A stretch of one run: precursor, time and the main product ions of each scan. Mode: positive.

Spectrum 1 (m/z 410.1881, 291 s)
[79.056,4];[91.056,5];[107.051,100];
[119.051,19];[213.094,54]

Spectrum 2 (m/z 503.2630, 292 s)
[94.067,4];[107.051,31];[120.083,3];
[136.078,3];[138.094,33];[154.089,9];
[166.089,2];[200.110,4];[212.110,4];
[254.122,7];[257.108,2];[260.132,9];
[272.132,100];[366.176,32];[397.218,3];
[503.262,11]

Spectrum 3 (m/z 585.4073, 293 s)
[69.071,4];[72.082,16];[76.065,2];
[86.098,100];[90.047,3];[91.994,2];
[143.121,21];[171.116,10];[185.168,6];
[203.142,3];[284.202,19];[302.212,4];
[355.281,3];[383.270,10];[454.309,7];
[456.222,3];[562.291,3]

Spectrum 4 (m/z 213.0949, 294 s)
[55.019,2];[65.040,4];[67.055,5];
[79.055,2];[81.071,3];[88.077,6];
[91.056,57];[95.051,3];[95.087,2];
[107.051,17];[107.087,4];[109.067,4];
[119.051,100];[129.072,4];[137.062,9];
[152.064,4];[157.068,6];[157.104,4];
[165.073,5];[167.088,7];[170.075,6];
[185.099,8];[195.083,6];[195.141,2];
[198.071,3];[213.094,54]

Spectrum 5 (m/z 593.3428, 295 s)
[83.087,3];[120.083,3];[121.091,3];
[126.093,3];[136.078,14];[164.073,13];
[180.105,6];[211.126,16];[212.134,9];
[225.142,13];[226.148,2];[269.132,5];
[270.140,9];[271.148,10];[283.149,6];
[284.156,2];[285.164,37];[343.171,51];
[344.178,98];[345.177,5];[468.256,15];
[469.264,10];[593.342,100]

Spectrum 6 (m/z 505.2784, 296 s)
[55.055,5];[79.056,4];[83.087,8];
[94.067,2];[107.051,67];[108.083,52];
[122.099,2];[126.093,7];[150.094,28];
[166.088,5];[167.097,4];[168.105,100];
[180.104,5];[214.126,22];[233.168,6];
[256.138,4];[272.132,12];[273.136,14];
[274.148,43];[275.180,23];[293.191,25];
[339.211,3];[381.223,3];[399.234,81];
[505.278,42]

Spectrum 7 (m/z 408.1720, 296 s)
[69.035,9];[79.056,2];[95.051,3];
[97.066,2];[105.035,100];[107.051,34];
[127.041,8];[231.070,4];[249.079,4];
[267.090,27]

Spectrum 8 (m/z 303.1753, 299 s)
[81.071,2];[96.082,6];[108.082,2];
[120.083,10];[121.091,7];[124.078,33];
[134.099,2];[137.062,7];[138.094,11];
[162.094,2];[180.105,100];[303.175,10]

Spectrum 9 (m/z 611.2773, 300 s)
[95.087,13];[119.088,10];[126.024,92];
[143.087,7];[145.103,10];[157.104,16];
[169.104,9];[171.119,7];[183.120,14];
[185.135,8];[197.136,10];[199.151,14];
[208.067,26];[209.136,12];[211.151,10];
[225.167,6];[227.147,14];[229.163,8];
[235.152,15];[253.163,10];[317.229,19];
[335.243,59];[353.252,13];[460.260,41];
[478.270,100];[496.281,32];[514.292,73];
[531.316,21]

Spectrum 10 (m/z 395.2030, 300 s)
[79.055,3];[81.071,2];[96.082,4];
[107.051,5];[120.083,14];[121.090,4];
[124.078,25];[150.093,2];[164.073,3];
[194.100,3];[197.087,4];[198.095,18];
[210.094,2];[211.103,3];[212.111,32];
[226.126,39];[254.121,8];[255.093,4];
[270.116,5];[271.125,100];[272.132,58];
[395.203,93]

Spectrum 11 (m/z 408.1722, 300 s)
[69.035,7];[79.056,3];[95.051,3];
[97.066,3];[99.046,3];[105.035,100];
[107.051,33];[123.046,2];[127.041,8];
[231.068,3];[249.080,3];[267.090,24]

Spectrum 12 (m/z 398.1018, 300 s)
[71.014,3];[91.056,4];[97.030,21];
[98.033,6];[107.051,5];[113.025,54];
[114.029,10];[119.051,4];[125.026,43];
[126.029,6];[147.046,13];[148.050,5];
[153.021,81];[154.024,21];[165.021,49];
[166.024,17];[167.036,5];[179.036,6];
[183.032,10];[184.035,3];[259.029,4];
[260.030,3];[273.081,10];[274.084,9];
[277.039,100];[278.042,76];[285.079,3];
[398.102,33]

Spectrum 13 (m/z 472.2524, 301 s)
[108.046,6];[120.083,4];[121.090,3];
[124.078,11];[138.094,6];[168.068,7];
[180.105,100];[303.175,22];[347.166,30];
[472.251,8]

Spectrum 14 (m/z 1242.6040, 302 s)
[81.071,14];[93.071,12];[95.087,10];
[105.072,11];[107.087,17];[119.088,18];
[126.024,100];[133.104,11];[145.104,10];
[147.119,14];[157.104,14];[159.120,20];
[171.119,15];[185.136,15];[199.151,27];
[208.067,20];[209.136,36];[211.152,12];
[213.167,15];[225.168,12];[227.146,21];
[227.182,10];[319.247,26];[337.257,52];
[462.274,60];[480.287,12];[498.298,16];
[533.330,10]

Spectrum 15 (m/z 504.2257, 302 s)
[107.051,7];[108.083,12];[122.099,3];
[134.098,5];[148.078,7];[195.084,3];
[197.087,3];[198.094,2];[200.110,2];
[212.110,15];[226.126,11];[228.142,3];
[236.111,2];[254.121,23];[272.132,3];
[379.138,100];[504.219,2]

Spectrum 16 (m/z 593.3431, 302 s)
[55.055,3];[83.087,6];[108.083,3];
[120.083,4];[121.090,5];[126.094,4];
[136.078,16];[164.073,12];[180.105,9];
[211.127,18];[212.133,11];[225.142,12];
[265.138,3];[269.133,6];[270.139,7];
[270.747,3];[271.148,11];[283.148,8];
[285.164,38];[290.842,3];[299.181,7];
[300.184,5];[343.170,60];[344.178,100];
[345.175,3];[468.254,10];[469.263,10];
[593.341,92]

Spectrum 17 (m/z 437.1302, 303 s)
[95.051,13];[123.046,100];[147.046,6];
[153.021,12];[165.057,41];[205.016,4];
[273.080,25]

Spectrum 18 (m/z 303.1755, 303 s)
[79.055,2];[81.071,2];[96.082,5];
[120.083,10];[121.090,6];[124.078,31];
[134.099,3];[136.115,3];[137.062,14];
[138.094,10];[162.094,3];[180.105,100];
[243.152,2];[303.174,9]

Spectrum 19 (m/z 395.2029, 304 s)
[79.056,3];[81.071,6];[91.056,2];
[95.087,2];[96.082,7];[107.051,8];
[120.083,16];[121.090,4];[124.078,24];
[147.046,2];[197.087,4];[198.095,20];
[211.103,2];[212.110,34];[226.126,44];
[236.111,4];[254.121,6];[255.092,3];
[270.117,6];[271.125,100];[272.132,64];
[395.202,100]

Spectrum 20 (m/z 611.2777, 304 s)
[55.055,8];[93.072,7];[95.087,13];
[119.088,7];[126.024,89];[139.114,6];
[147.046,12];[157.103,9];[159.120,7];
[171.120,15];[183.119,7];[199.152,9];
[208.067,18];[209.136,12];[211.152,7];
[225.167,8];[227.147,20];[235.152,14];
[293.195,6];[314.786,6];[317.233,12];
[335.241,44];[460.258,31];[478.270,100];
[496.280,29];[514.292,60];[531.315,18]

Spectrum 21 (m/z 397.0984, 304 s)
[71.014,2];[97.030,12];[107.051,5];
[113.025,33];[119.051,3];[125.025,24];
[147.047,12];[153.021,51];[165.021,38];
[167.036,4];[179.036,3];[183.032,10];
[189.021,4];[259.028,3];[272.132,4];
[273.080,10];[273.134,2];[277.039,100];
[285.080,4];[397.098,31]

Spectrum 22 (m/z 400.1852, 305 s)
[69.071,13];[79.055,5];[81.071,11];
[93.071,3];[95.087,4];[107.051,3];
[108.013,4];[109.067,8];[111.119,4];
[121.067,6];[126.024,100];[131.088,3];
[137.062,66];[139.114,5];[149.062,3];
[149.099,3];[159.083,3];[163.078,17];
[175.078,3];[177.094,64];[189.094,7];
[191.110,5];[247.172,4];[257.157,12];
[264.130,10];[275.168,17];[347.225,4];
[400.184,7]

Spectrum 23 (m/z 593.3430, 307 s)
[74.874,3];[107.051,3];[121.091,4];
[126.094,4];[136.078,14];[164.073,11];
[180.105,6];[197.049,3];[211.126,15];
[212.134,5];[217.967,3];[225.143,10];
[269.134,5];[270.140,8];[271.148,8];
[283.149,9];[285.164,36];[299.181,4];
[343.171,47];[344.179,100];[468.257,16];
[469.264,7];[555.834,4];[593.343,84]

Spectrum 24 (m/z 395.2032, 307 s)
[79.055,4];[81.058,2];[81.071,3];
[83.086,2];[91.056,3];[96.082,7];
[107.051,7];[120.083,16];[121.091,5];
[124.078,25];[150.093,3];[164.073,2];
[192.106,2];[197.086,4];[198.095,14];
[211.103,3];[212.110,31];[226.126,38];
[236.111,4];[254.121,7];[255.093,3];
[270.116,4];[271.125,94];[272.132,61];
[272.161,3];[289.157,4];[395.202,100]

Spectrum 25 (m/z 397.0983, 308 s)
[55.055,10];[83.087,13];[97.030,11];
[107.051,13];[113.025,17];[119.051,2];
[125.025,24];[126.093,9];[147.047,12];
[150.093,2];[153.021,33];[165.021,30];
[167.036,3];[183.031,6];[189.021,3];
[196.115,3];[198.095,5];[212.110,8];
[226.126,3];[254.121,4];[271.124,3];
[272.132,100];[273.080,13];[273.134,3];
[277.039,51];[285.081,5];[397.097,35]

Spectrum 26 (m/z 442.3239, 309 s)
[67.055,7];[70.066,9];[81.071,10];
[93.071,9];[95.087,16];[105.072,12];
[107.088,10];[109.103,6];[119.088,10];
[121.103,9];[131.088,8];[133.103,7];
[143.088,7];[145.104,12];[147.119,8];
[157.104,15];[159.120,13];[169.104,7];
[185.135,9];[197.135,8];[211.151,8];
[225.167,7];[272.132,10];[273.136,23];
[335.242,12];[353.253,61];[371.264,100];
[389.274,29]

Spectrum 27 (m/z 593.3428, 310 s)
[71.050,3];[107.051,5];[121.090,4];
[136.078,13];[164.073,13];[180.105,8];
[211.127,14];[212.135,9];[225.142,9];
[269.133,5];[270.140,8];[271.149,7];
[283.150,4];[285.164,30];[301.276,3];
[325.164,4];[343.171,62];[344.178,100];
[345.179,3];[468.254,14];[469.266,8];
[593.342,81]

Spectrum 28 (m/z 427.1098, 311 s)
[81.072,3];[93.072,4];[95.087,4];
[97.030,49];[97.067,3];[107.051,59];
[113.025,21];[121.031,4];[125.025,86];
[135.047,3];[141.056,6];[149.026,13];
[153.058,6];[163.041,17];[165.093,4];
[167.037,96];[179.037,59];[197.048,9];
[229.090,19];[241.054,3];[256.075,6];
[257.086,11];[285.081,55];[291.055,100];
[303.092,15];[315.091,7];[409.098,19];
[427.108,42]

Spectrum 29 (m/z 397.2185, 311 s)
[55.055,11];[83.087,12];[97.030,12];
[107.051,10];[113.025,14];[119.051,3];
[125.025,22];[126.094,9];[147.046,11];
[150.094,4];[153.021,28];[165.021,26];
[167.036,2];[183.032,6];[196.115,4];
[197.087,3];[198.095,4];[212.111,8];
[254.121,3];[272.132,100];[273.080,14];
[277.039,37];[285.080,7];[397.217,11]

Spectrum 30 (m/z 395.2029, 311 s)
[71.050,4];[79.056,10];[81.071,6];
[91.055,4];[95.087,4];[96.082,6];
[107.051,10];[120.083,11];[121.091,5];
[124.078,27];[143.052,4];[145.103,4];
[197.088,5];[198.095,14];[212.110,29];
[226.126,38];[270.117,5];[271.125,98];
[271.151,8];[272.132,66];[288.329,4];
[359.392,4];[366.440,4];[395.203,100]

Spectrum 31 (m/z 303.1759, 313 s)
[79.055,3];[95.087,2];[96.082,5];
[107.051,3];[119.088,2];[120.083,9];
[121.091,5];[124.078,24];[134.098,3];
[137.062,10];[138.093,9];[180.105,100];
[243.153,6];[257.084,2];[303.175,14]

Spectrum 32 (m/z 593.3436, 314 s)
[55.055,3];[107.051,3];[136.078,14];
[164.073,10];[180.105,9];[211.126,14];
[212.134,9];[225.142,11];[269.134,5];
[270.141,6];[271.148,11];[283.147,3];
[285.165,38];[303.173,3];[343.171,47];
[344.178,100];[345.178,5];[417.744,3];
[468.254,13];[469.265,5];[593.342,80]

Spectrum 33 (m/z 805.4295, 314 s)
[50.048,5];[55.961,6];[80.010,5];
[107.051,8];[124.078,11];[164.073,8];
[180.105,100];[206.172,8];[217.236,6];
[272.132,38];[278.887,6];[285.165,8];
[303.175,26];[330.161,6];[343.172,49];
[344.179,18];[468.258,13];[468.461,6];
[668.338,13];[699.391,8]

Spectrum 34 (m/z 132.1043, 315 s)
[69.071,5];[86.098,100];[88.006,19];
[89.003,11];[97.011,8];[98.009,4];
[115.966,3]

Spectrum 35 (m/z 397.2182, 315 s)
[55.055,10];[79.055,4];[83.087,13];
[97.030,18];[106.067,3];[107.051,35];
[113.025,17];[119.051,3];[125.025,26];
[126.093,9];[147.046,18];[148.078,4];
[153.021,41];[165.021,36];[166.089,9];
[179.036,4];[183.032,6];[198.095,5];
[212.111,9];[254.121,3];[258.116,10];
[272.132,100];[273.081,15];[277.039,59];
[285.082,13];[285.112,3];[291.174,7];
[397.217,24]

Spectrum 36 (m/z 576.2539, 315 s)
[58.980,4];[69.035,8];[75.017,4];
[91.900,4];[105.035,92];[107.051,48];
[122.039,6];[123.046,5];[127.041,11];
[137.062,100];[138.065,19];[165.021,6];
[168.915,4];[171.866,5];[254.843,4];
[267.090,39];[301.075,15];[302.079,6];
[422.135,7];[474.729,5]

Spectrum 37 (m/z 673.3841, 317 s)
[67.055,6];[81.071,7];[85.066,4];
[93.071,5];[95.087,7];[105.072,5];
[107.087,6];[108.013,7];[109.103,5];
[119.088,6];[121.103,5];[126.024,100];
[131.088,5];[133.103,5];[143.088,4];
[145.104,5];[147.119,9];[157.104,4];
[159.120,11];[161.135,6];[168.105,4];
[185.136,5];[319.247,5];[337.258,13];
[355.268,6];[462.274,31];[480.286,49];
[498.294,6]

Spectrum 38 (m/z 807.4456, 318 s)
[55.055,4];[65.924,3];[70.066,5];
[107.051,6];[120.082,5];[124.078,7];
[138.094,5];[166.089,4];[180.105,100];
[250.034,4];[254.081,3];[271.151,4];
[272.133,13];[280.798,3];[285.165,11];
[303.174,14];[305.191,8];[331.168,5];
[343.172,15];[344.179,13];[345.188,6];
[470.270,5];[593.344,6];[670.359,10];
[701.401,6]

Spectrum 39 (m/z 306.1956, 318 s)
[55.055,3];[57.035,4];[59.050,4];
[67.055,3];[69.071,5];[79.056,4];
[95.051,3];[97.066,10];[98.038,3];
[101.061,4];[107.051,20];[108.054,16];
[111.082,5];[113.061,32];[120.083,11];
[121.086,5];[121.092,4];[122.094,5];
[141.057,4];[162.094,2];[163.097,3];
[167.037,5];[168.039,6];[180.105,94];
[181.053,3];[181.108,100];[182.056,4];
[288.099,7]

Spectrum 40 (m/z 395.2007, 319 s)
[79.056,6];[81.071,3];[93.071,3];
[95.051,4];[107.051,100];[121.030,3];
[124.078,3];[139.042,4];[153.021,4];
[165.021,30];[179.037,4];[183.032,9];
[212.110,3];[215.073,5];[226.126,5];
[227.074,3];[242.062,4];[243.069,11];
[255.069,16];[259.064,18];[271.064,7];
[271.125,10];[272.132,7];[283.065,4];
[301.075,9];[349.112,9];[377.109,7];
[395.201,14]

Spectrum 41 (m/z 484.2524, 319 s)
[82.066,2];[108.083,4];[110.062,16];
[124.078,3];[134.062,4];[136.078,2];
[148.078,2];[152.073,21];[164.073,4];
[166.089,16];[180.105,19];[194.084,4];
[197.111,4];[198.119,3];[199.126,3];
[253.136,3];[258.140,4];[269.131,3];
[271.148,21];[291.174,3];[299.144,5];
[303.175,11];[313.160,3];[331.170,26];
[341.154,3];[359.165,100];[484.251,5]

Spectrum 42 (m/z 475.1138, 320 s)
[79.056,4];[95.087,2];[107.051,21];
[107.087,3];[111.046,3];[121.030,5];
[123.046,2];[147.047,5];[149.026,17];
[153.057,4];[167.037,54];[179.037,100];
[197.048,18];[205.053,3];[273.080,49];
[287.096,21];[299.096,22]

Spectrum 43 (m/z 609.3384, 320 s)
[96.082,2];[120.083,4];[124.078,23];
[136.078,3];[138.094,8];[162.094,2];
[164.073,6];[180.105,100];[272.131,2];
[287.144,4];[303.175,46];[317.154,5];
[484.252,7];[591.327,2]

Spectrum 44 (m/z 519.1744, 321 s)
[79.056,7];[91.056,6];[97.030,20];
[107.051,100];[113.025,9];[119.051,24];
[123.046,25];[125.025,41];[139.042,11];
[147.046,9];[153.021,7];[155.036,6];
[165.021,17];[167.037,31];[177.021,6];
[195.032,5];[213.094,22];[243.069,7];
[255.069,6];[271.063,11];[283.064,7];
[289.039,8];[295.065,6];[319.086,22];
[383.083,7];[395.122,8];[413.093,30];
[425.091,10]

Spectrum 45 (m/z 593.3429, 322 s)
[55.055,6];[67.075,2];[81.075,2];
[83.087,3];[121.030,2];[121.091,3];
[134.099,3];[136.078,12];[164.073,12];
[180.104,9];[188.117,2];[211.127,14];
[212.134,9];[225.142,12];[245.854,3];
[269.135,6];[270.141,7];[271.148,7];
[283.148,6];[285.164,30];[343.170,55];
[344.178,100];[345.179,6];[456.342,3];
[468.258,18];[469.263,7];[593.341,84]

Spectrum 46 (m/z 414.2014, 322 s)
[67.055,3];[69.071,5];[81.071,3];
[95.087,8];[108.013,2];[123.082,9];
[123.119,3];[126.024,31];[151.078,100];
[177.094,4];[191.110,16];[264.130,5];
[271.174,7];[276.131,4];[289.184,10];
[414.200,4]

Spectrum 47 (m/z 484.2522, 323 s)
[79.055,3];[81.071,3];[91.056,3];
[107.051,2];[110.062,10];[120.084,2];
[124.078,3];[134.062,2];[148.078,3];
[152.073,16];[162.094,3];[166.089,11];
[180.105,16];[194.084,4];[197.111,3];
[198.118,4];[211.126,4];[212.134,4];
[253.138,2];[271.149,18];[299.144,4];
[303.175,12];[313.158,4];[331.170,23];
[347.084,2];[359.166,100];[440.937,2];
[484.253,4]

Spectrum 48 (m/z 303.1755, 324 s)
[96.082,7];[106.067,3];[107.051,3];
[110.098,4];[120.083,10];[121.091,7];
[124.078,31];[136.114,2];[137.062,17];
[138.094,11];[162.093,3];[180.105,100];
[243.153,3];[303.176,10]

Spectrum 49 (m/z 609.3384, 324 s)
[96.082,2];[120.083,5];[121.091,3];
[124.078,24];[136.078,4];[136.114,3];
[138.094,6];[162.094,2];[164.073,9];
[180.105,100];[182.084,3];[287.143,5];
[303.175,48];[317.154,2];[484.252,12]

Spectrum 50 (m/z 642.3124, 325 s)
[106.067,4];[112.041,5];[120.083,12];
[124.078,9];[126.024,4];[132.083,6];
[134.099,3];[148.078,6];[162.094,100];
[166.089,9];[167.073,3];[180.105,7];
[188.074,4];[206.085,64];[224.095,5];
[238.849,3];[280.121,3];[305.120,3];
[431.210,3];[484.172,3];[499.217,5];
[517.226,26];[642.318,11]

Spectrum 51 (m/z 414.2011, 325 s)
[67.056,4];[69.071,6];[81.071,4];
[95.087,8];[107.051,2];[123.046,2];
[123.083,8];[123.119,3];[126.024,30];
[151.078,100];[177.094,4];[191.110,15];
[203.110,2];[264.131,4];[271.173,7];
[276.131,4];[288.127,3];[289.184,9];
[414.200,4]

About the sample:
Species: Mus musculus
MS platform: Q Exactive
Study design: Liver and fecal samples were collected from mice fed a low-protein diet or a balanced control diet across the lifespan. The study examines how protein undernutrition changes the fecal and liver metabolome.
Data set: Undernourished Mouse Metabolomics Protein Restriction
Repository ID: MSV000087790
